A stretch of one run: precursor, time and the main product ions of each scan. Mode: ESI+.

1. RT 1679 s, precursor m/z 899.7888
{882.4485/100;883.0066/50;602.4940/41;619.4745/35;599.5134/28;600.3671/25;601.3857/22;645.4539/13;864.8462/13;755.3398/11;246.2350/10;881.7083/10;604.6510/7;612.6688/6;603.4562/6;532.3046/6;578.4344/5;744.4667/5;526.4022/5;643.4460/5;229.1748/4;477.3888/3;263.2251/2;621.5481/2;598.7053/2}

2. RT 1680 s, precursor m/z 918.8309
{901.5272/100;573.5298/81;619.6179/71;603.5400/43;599.5969/35;621.5641/30;618.5800/22;597.5358/21;647.5116/16;311.2574/15;623.5129/15;575.3882/14;577.6362/13;645.6574/13;602.6269/13;617.5059/9;605.5463/9;317.3352/6;902.1190/6;883.8353/6;575.8984/5;620.5057/5;313.3609/5;293.0732/5;616.6347/4;591.3611/4;872.6470/4;576.4460/3}

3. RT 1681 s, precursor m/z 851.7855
{577.4542/100;551.4871/37;578.4489/22;552.4265/12;576.5148/11;833.5076/6;553.4295/5;575.5238/3;579.4418/2;549.4686/2;550.5228/2}

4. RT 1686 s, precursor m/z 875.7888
{601.4240/100;575.4296/60;857.5869/51;577.4716/46;602.4728/20;858.5778/20;576.5019/17;578.4573/12;603.4603/7;839.5875/7;840.6078/3;313.1725/2;574.6230/2}

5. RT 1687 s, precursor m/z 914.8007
{897.6661/100;615.4595/58;617.4064/47;601.5116/39;599.5288/7;603.6424/6;619.3721/4;879.6851/4;629.5981/3;616.5523/2;545.5474/2}

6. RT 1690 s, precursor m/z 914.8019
{897.6561/100;615.4521/84;601.4340/63;617.5923/41;599.4505/20;603.5524/6;575.5969/5;586.6019/5;879.7097/5;896.4889/4;616.9274/4;574.6447/4;602.4885/4;629.6777/3;339.1711/3;658.4576/3;868.7039/3;657.8138/2;605.6799/2}

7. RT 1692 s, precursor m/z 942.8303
{896.6188/100;604.4707/35;602.4942/30;601.6784/27;577.4718/27;578.3878/26;603.0049/26;686.3560/25;576.6285/24;663.4960/21;597.6793/14;662.5010/13;484.3989/13;621.5826/13;267.2235/13;645.5686/12;925.6895/12;599.4103/10;895.3636/6;685.1818/6;842.5455/5;615.2728/5}

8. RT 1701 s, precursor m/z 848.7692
{575.4490/100;551.2773/29;577.5685/26;549.4680/13;831.5931/11;576.4037/8;274.2512/6;263.1000/5;551.8475/3;574.4057/3;592.4171/2}

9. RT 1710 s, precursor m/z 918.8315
{901.6512/100;573.4841/71;619.5059/30;603.5428/27;621.5848/27;599.3984/26;883.7723/19;647.4852/18;597.5444/14;605.7435/13;337.2481/13;623.4979/9;578.6162/8;618.4810/7;600.2107/6;589.3652/6;617.6599/6;575.5320/5;537.5463/5;636.5566/5;645.7725/5;872.9020/5;765.8625/4;311.1389/4;595.4902/4;779.4136/4;637.4158/3;489.4132/3}

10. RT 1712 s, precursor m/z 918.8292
{573.5198/100;901.5155/95;621.5464/65;619.5655/62;599.3814/45;603.5305/37;645.5465/30;597.6003/24;311.2986/22;575.5137/21;623.5585/15;617.4909/14;602.6412/12;604.7428/10;646.4563/10;638.4595/9;883.6653/9;605.3262/9;631.4977/8;620.6536/8;578.3895/8;662.5316/7;647.5549/6;649.4457/6;817.5540/6;661.5596/6;552.4567/6;537.1764/5}

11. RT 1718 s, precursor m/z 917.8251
{618.5837/100;900.7126/82;617.5298/66;602.4569/63;604.5327/45;601.5047/43;577.4977/40;620.5248/37;871.8331/24;882.8564/22;619.6199/19;578.5469/18;637.4443/17;603.5980/17;551.5089/14;889.7716/11;635.5792/10;661.3467/8;576.6025/8;616.6948/7;790.7742/6;590.5926/6;871.3164/6;645.6392/5;553.0571/3;773.7739/3;864.5830/3;449.2268/3}

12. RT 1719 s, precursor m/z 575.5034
{319.2036/100;263.1608/68;313.1865/42;245.1255/39;501.4474/27;239.0492/27;163.0368/23;175.0507/22;148.9826/18;265.1863/16;237.1043/15;160.9733/15;134.9722/14;177.1599/13;189.0385/13;147.0074/12;301.1667/11;339.3095/10;173.0013/9;151.0114/9;137.0240/9;219.1076/9;519.3734/8;213.0560/8;132.9701/8;145.0629/7;158.9996/7;164.9129/7}

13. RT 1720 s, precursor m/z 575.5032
{319.1820/100;263.1664/63;313.1913/40;245.1149/32;501.4122/24;163.0452/22;239.0728/22;265.1441/20;237.2799/18;175.0279/18;339.2042/16;161.0157/16;149.0317/15;134.9773/15;189.0806/14;301.1496/13;177.0796/12;146.9934/9;221.1219/9;249.1071/8;159.0431/8;219.1600/7;235.1051/7;144.9087/7;483.5899/7;519.4240/7;133.0019/6;151.0011/6}

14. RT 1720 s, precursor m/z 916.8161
{617.5793/100;899.5534/79;601.5669/63;603.5293/47;619.5920/43;615.5477/12;576.6960/8;881.9208/7;616.4877/7;618.6050/6;602.5882/6;643.6777/6;898.6136/5;575.3134/4;631.6837/4;870.7787/4;612.8229/4;589.5478/3;597.6036/3;629.4423/3;888.7062/3;355.3616/3;317.2354/2;552.6858/2;571.5266/2}

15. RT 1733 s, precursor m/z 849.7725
{576.4306/100;575.4055/47;552.4284/40;578.3908/25;550.4766/20;551.4891/20;832.6240/13;549.4657/8;577.4886/7;313.1607/3;604.3580/3;595.6056/3}

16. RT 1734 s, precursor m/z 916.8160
{617.4979/100;899.7078/75;601.4792/68;603.4592/66;619.5327/31;615.6296/21;881.6661/15;618.4576/9;616.5909/8;602.7552/8;629.6487/7;575.5438/7;576.6652/7;552.6266/6;631.4529/6;587.2648/6;632.5529/5;636.4133/5;870.9957/5;589.6843/5;578.6328/4;545.7799/4;604.5063/4;627.1279/4;489.4181/3;573.6877/3;660.5092/3;551.3135/2}

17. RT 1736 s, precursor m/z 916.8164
{617.4891/100;601.4061/64;899.6951/59;603.6121/45;619.5435/21;898.7053/13;618.4095/11;616.4382/10;615.5234/8;575.4148/7;602.5607/7;888.4574/4;870.5350/4;604.6357/3;605.4597/3;631.6813/3;590.0370/3;551.6859/3;881.8644/2;576.6767/2;629.4006/2;591.7795/2}

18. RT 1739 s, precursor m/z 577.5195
{265.1738/100;239.0144/33;313.2035/26;247.1606/24;321.2391/17;503.3969/15;134.9986/15;320.2336/14;148.9928/14;163.0165/11;150.9940/10;264.1876/9;319.2040/9;263.1511/8;165.0200/7;245.1072/6;314.2523/6;137.1073/5;177.0741/5;237.1794/4;297.2506/4;153.0299/4;502.4844/4;246.1928/4;191.0697/3;221.0788/3;173.0625/3;175.0348/3}

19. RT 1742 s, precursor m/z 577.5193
{265.1754/100;239.0347/31;313.1922/25;247.1422/23;321.2258/19;148.9961/14;503.4573/14;320.2438/13;134.9889/13;319.1802/11;264.1119/9;163.0060/9;151.0071/9;263.0736/8;165.0211/8;502.4406/7;137.0223/6;246.0915/5;314.2598/5;177.0840/5;175.0411/4;297.2834/4;237.0829/4;191.0882/4;245.1427/3;221.1085/3;161.1495/3;266.2545/3}

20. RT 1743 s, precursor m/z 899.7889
{882.6754/100;601.7904/47;600.5517/23;602.6210/22;599.3182/21;619.5324/21;671.4083/19;604.5361/17;643.5645/15;621.3041/14;765.0454/14;645.6210/13;571.3583/10;597.1169/9;864.6744/8;597.6756/7;322.1636/6;616.6510/6;626.4333/5;543.3884/5;556.1796/5;339.1710/5;809.4011/4;263.2916/4;582.3670/3;764.4467/3;576.2978/3}

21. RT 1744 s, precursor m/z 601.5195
{319.1960/100;265.1866/80;263.1533/66;339.2536/46;527.4498/40;245.1492/30;545.5528/21;163.0063/20;149.0062/20;337.1851/19;247.1805/19;321.2243/16;175.0569/15;161.0172/14;301.1612/13;177.0751/13;509.5087/12;189.1696/12;191.1080/10;147.0122/9;320.1471/9;199.2040/8;202.9842/7;249.1493/7;145.0388/7;158.9446/7;151.0272/7;185.1118/7}

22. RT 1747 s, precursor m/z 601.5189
{319.1771/100;265.1493/82;263.1589/64;339.2340/40;527.3856/28;245.2451/27;545.4297/23;337.2074/22;163.1096/21;148.9699/20;247.1748/19;321.2030/19;175.0663/19;161.0065/14;189.0784/12;301.2759/11;177.0085/11;191.1001/11;509.4436/11;320.2205/10;146.9557/9;159.1052/8;173.0430/8;185.0556/8;583.3335/8;235.1553/7;249.1059/7;151.0760/7}

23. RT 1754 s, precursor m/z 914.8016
{897.5831/100;617.5732/54;615.5513/43;601.3807/37;629.3752/9;879.9338/9;599.5608/6;603.5837/6;592.1911/4;858.7720/4;339.2641/3;657.8137/3;616.9589/3;659.4169/2;868.2276/2;587.3250/2;549.4157/2}

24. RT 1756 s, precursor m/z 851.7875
{577.4017/100;551.4467/35;578.4325/22;576.4799/11;552.4542/9;833.5006/7;553.4889/3;579.4740/3;597.3771/3;595.4109/3;575.4044/3;549.4305/2}

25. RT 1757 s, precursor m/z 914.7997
{617.5536/100;615.5432/99;601.5292/87;897.5175/82;599.5610/43;898.0460/17;879.5898/17;600.6030/10;895.6335/7;688.4951/6;896.8245/6;855.5492/6;657.3678/6;632.4490/5;631.0341/5;846.5010/5;854.7812/4;573.6807/4;614.5915/4;868.5049/4;613.7791/4;576.5873/3;643.7273/2;574.7273/2}

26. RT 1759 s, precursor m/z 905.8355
{605.4610/100;603.4769/57;604.5219/45;623.4284/44;887.5792/32;631.4821/27;577.4561/19;625.4261/18;606.5240/17;602.4987/10;607.5327/10;624.4958/9;601.4694/8;575.4431/8;622.3981/6;621.4717/5;888.6447/5;632.5160/4;578.5126/4;576.4348/3;869.6153/3;630.5305/3}

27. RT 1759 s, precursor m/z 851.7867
{577.4523/100;551.4861/35;578.4749/20;576.5103/12;552.4656/9;833.5319/7;553.4299/5;575.5497/4;595.3860/3;579.5020/3;550.5097/2;597.4274/2}

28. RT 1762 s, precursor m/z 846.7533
{573.4234/100;575.4187/75;829.5173/50;549.5419/46;547.3296/24;601.4761/18;811.6479/8;577.4371/7;551.5742/6;548.9877/4;285.2993/2;339.2685/2}

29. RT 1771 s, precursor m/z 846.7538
{573.4388/100;829.5468/92;549.4183/76;575.4683/64;601.4346/37;547.4129/28;577.6471/19;811.5026/17;551.4272/7;313.1417/7;574.0480/3;574.9184/3;263.0105/3;548.5370/3;261.2306/2;603.4095/2}

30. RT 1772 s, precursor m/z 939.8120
{893.7175/100;575.4605/82;657.4498/60;601.4243/42;683.4593/27;625.5045/15;600.5953/15;921.7816/14;659.6744/14;577.0909/8;573.4545/6;599.3636/5}

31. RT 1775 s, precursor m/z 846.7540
{573.3985/100;829.5952/81;575.4181/71;549.3997/61;601.4401/23;547.4328/22;811.6115/14;577.5792/12;603.5049/6;337.3713/3;263.1793/3;524.5983/3;521.3203/2;546.5870/2;221.1556/2;236.9685/2;675.3759/2;351.1716/2}

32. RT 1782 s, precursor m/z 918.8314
{901.6812/100;619.6198/88;573.5774/65;621.5467/35;603.5088/35;599.5515/23;645.6771/22;578.7816/18;575.5885/15;647.5504/15;597.6611/14;577.5861/12;617.5554/11;605.5481/10;591.4592/8;602.4615/8;469.3697/8;421.4974/7;574.7215/7;311.1132/7;883.7904/7;901.1392/6;663.5002/6;623.6319/6;313.1762/6;601.6373/6;622.8601/5;881.7825/5}

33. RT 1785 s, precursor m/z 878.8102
{578.4573/100;604.4835/66;577.4855/58;603.5015/35;860.5557/26;579.4478/16;597.4274/16;621.3672/12;576.4669/10;605.5099/9;598.4320/8;580.4714/8;575.4651/7;622.4395/6;861.5609/5;595.3824/3;623.4338/3;602.4742/3;842.5653/2}

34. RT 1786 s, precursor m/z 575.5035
{319.1964/100;263.1200/76;313.2242/45;239.0782/29;501.4283/28;245.1298/28;175.0393/23;149.0310/23;163.0380/21;265.1581/20;237.1137/20;134.9955/17;177.0775/14;146.9950/13;189.0550/13;161.0858/13;339.1861/12;136.9620/12;301.2155/10;249.0840/9;221.0430/9;150.9927/8;483.5615/8;321.2085/7;335.2561/7;199.0565/7;203.1178/7;172.9750/7}

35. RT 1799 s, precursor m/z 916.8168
{617.4496/100;603.5753/65;601.5588/58;619.5662/39;899.6057/34;881.9860/12;602.4772/11;618.5783/9;898.7817/8;900.1232/8;643.4487/7;599.4678/7;577.6784/6;616.4473/6;584.0506/5;916.8134/4;600.3450/3;815.8720/3;829.5968/3;870.5984/3;612.5025/2}

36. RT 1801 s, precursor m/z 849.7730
{576.4377/100;575.4751/65;552.4526/33;551.4454/26;578.4585/19;550.4464/17;832.4112/14;577.4789/13;549.4203/13;604.4594/3;313.1927/2;603.5136/2;263.2024/2;574.7190/2}

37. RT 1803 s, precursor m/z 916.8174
{617.5286/100;601.6132/67;899.6621/66;603.5270/35;619.6193/28;618.6449/13;615.5615/11;589.5352/9;602.6343/8;898.6405/8;631.5421/8;629.5604/7;576.6995/7;575.5895/6;881.8318/6;604.3145/4;588.8094/4;632.7742/4;600.2328/3;595.4061/3;616.5917/3;339.4158/2;587.4259/2;645.5909/2}

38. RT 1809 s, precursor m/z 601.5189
{319.2215/100;265.1658/73;263.1570/60;339.2286/36;527.4277/35;245.1475/29;337.2193/23;149.0448/21;545.4764/20;163.0337/18;175.0111/18;247.1566/17;161.0122/15;321.2034/14;177.0454/12;189.0751/11;301.2125/11;147.0013/9;249.0759/9;144.9974/8;509.4677/8;320.2140/8;158.9880/7;173.0090/7;150.9578/7;583.3054/7;187.0107/6;185.0680/6}

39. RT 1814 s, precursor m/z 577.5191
{265.1656/100;247.1725/26;239.0232/24;313.1763/23;321.2218/15;503.4164/14;149.0328/13;134.9779/12;320.1897/12;163.0297/9;319.2221/9;263.1327/9;264.2113/8;165.0058/8;151.0150/8;136.9806/6;502.4510/5;221.1676/5;177.0113/4;246.2216/4;190.9998/4;245.1597/4;314.2113/4;153.0338/4;237.1011/3;266.3352/3;297.2278/3;175.0670/3}

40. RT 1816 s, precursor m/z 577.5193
{265.1653/100;247.1832/30;239.0355/25;313.1801/23;503.3966/14;148.9983/12;321.2502/12;134.9832/12;319.1714/10;320.1686/9;163.0067/9;264.1833/8;136.9588/7;165.0593/7;151.0291/6;263.1483/5;176.9935/5;245.1534/5;221.1290/5;502.4645/3;297.2299/3;295.2792/3;314.2644/3;521.3415/3;191.1855/3;246.1120/2;238.1610/2;237.0856/2}

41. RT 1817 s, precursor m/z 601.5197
{319.2381/100;265.1209/79;263.1465/70;339.2192/45;527.4346/40;245.1583/36;545.4501/28;337.2100/26;247.1599/25;149.0926/23;163.0470/23;175.0098/22;509.3929/17;161.0232/16;177.0461/15;321.2322/15;189.0215/14;301.3007/12;158.9879/11;320.2057/10;147.0141/9;583.4769/9;150.9483/9;335.2244/8;191.0588/8;249.0994/8;173.0272/8;283.2116/8}

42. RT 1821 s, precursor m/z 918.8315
{901.6595/100;619.5865/82;573.5354/58;621.4813/50;645.6151/35;599.2363/23;603.5894/23;575.7225/23;622.4470/15;597.4507/13;617.4583/12;435.5056/11;633.2301/9;575.1288/9;313.2289/9;578.4059/7;629.2361/7;647.2333/7;614.4976/7;900.8158/7;699.5900/6;335.3636/4;867.4546/3;596.8182/3}

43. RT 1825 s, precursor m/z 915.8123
{898.7138/100;617.6025/54;602.3237/39;616.5464/34;615.5559/29;618.4158/27;601.4789/25;897.7426/23;575.4984/13;599.5526/12;629.6369/8;879.7797/8;611.7270/6;633.6645/6;610.4071/6;593.4037/5;659.5904/4;600.4077/4;360.1361/4;635.5076/4;632.7737/3;658.4122/3;528.4117/3;641.5031/3;630.4545/2}

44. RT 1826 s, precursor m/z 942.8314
{576.5514/100;896.3986/81;578.5552/42;601.4444/33;896.9784/28;660.4389/26;575.7182/23;602.4957/22;793.6853/18;925.8662/16;564.6822/15;861.4074/15;685.5934/13;686.2334/11;914.5940/11;661.5906/10;658.2728/8;577.7273/6;809.3636/5;882.6364/5;686.8182/5}

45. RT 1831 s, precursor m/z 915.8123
{898.7173/100;615.5143/78;601.5452/74;617.5914/73;616.5803/56;897.8349/44;602.5115/36;618.6257/32;897.1847/25;599.5272/23;879.6747/20;576.5568/12;869.9045/10;551.5531/10;630.6785/9;600.5483/9;263.2701/8;319.0920/8;575.7766/7;375.0482/6;847.7646/6;503.0497/5;785.5844/5;614.5029/5;597.4139/5;857.8637/4;865.0909/4;573.6364/3}

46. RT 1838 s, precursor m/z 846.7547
{573.4225/100;575.3869/70;829.5353/59;549.4482/50;601.4999/22;547.3829/14;811.6230/11;577.2900/5;551.4719/4;548.7679/3;313.1864/3;600.8358/3;339.2654/2}

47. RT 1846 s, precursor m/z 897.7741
{880.6189/100;879.6244/98;599.4751/54;600.4708/30;575.4625/26;601.4598/14;597.3750/14;576.4745/13;598.4214/10;551.5135/8;861.6483/8;862.7158/8;602.4892/7;623.3948/7;624.5735/4;337.3087/4;552.4941/3;879.0134/3;577.4538/3;339.3745/3;269.2150/2;549.5763/2}

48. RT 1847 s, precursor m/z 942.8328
{896.7092/100;576.5159/39;602.4551/38;578.5608/24;914.4757/23;601.5370/21;875.2372/20;577.4802/17;686.7084/10;664.7785/7;573.5838/7;575.6006/6;924.4056/5;303.1336/4;531.7273/3;660.5455/2}

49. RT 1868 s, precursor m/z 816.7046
{184.0463/100;798.5172/42;748.7745/17;185.0293/10;799.4471/9}

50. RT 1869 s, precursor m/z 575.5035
{319.2101/100;263.1098/60;313.2054/56;245.1434/35;501.4097/27;556.8184/24;239.1456/21;237.1472/20;163.0371/19;265.1786/19;175.1595/18;149.0228/18;339.3125/17;135.0817/15;506.8234/13;189.1061/11;161.0361/11;177.1431/10;301.2683/10;147.0401/9;311.2886/8;528.8898/8;247.2264/8;219.1528/7;145.0727/7;249.2187/7;235.1134/7;159.1120/6}

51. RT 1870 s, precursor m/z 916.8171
{848.5880/100;870.6483/79;802.7502/59;877.6259/26;718.4951/24;894.0543/20;660.5046/20;884.1357/19;842.2287/19;818.1339/17;738.6921/14;786.6906/14;896.1343/14;601.4019/13;644.6759/13;617.5920/13;872.7273/6;910.4546/6;899.6364/6;849.0909/6;772.6364/6;706.0000/5}

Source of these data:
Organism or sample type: Mus musculus
Instrument: LTQ-FT Thermo Scientific
Study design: Lipid droplets were isolated from hepatocytes of mice that were fed normal chow, fasted, or fed a high-fat diet. Lipidomic profiles of triacylglycerols and phospholipids were compared to see how nutritional stress changes the lipid droplet lipidome.
Genotype: wild type
Material: hepatocyte lipid droplets
Treatment: fasted, normal chow diet
Method: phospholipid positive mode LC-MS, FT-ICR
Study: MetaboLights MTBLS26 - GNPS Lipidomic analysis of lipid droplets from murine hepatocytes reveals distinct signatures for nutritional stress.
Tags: murine
Accession: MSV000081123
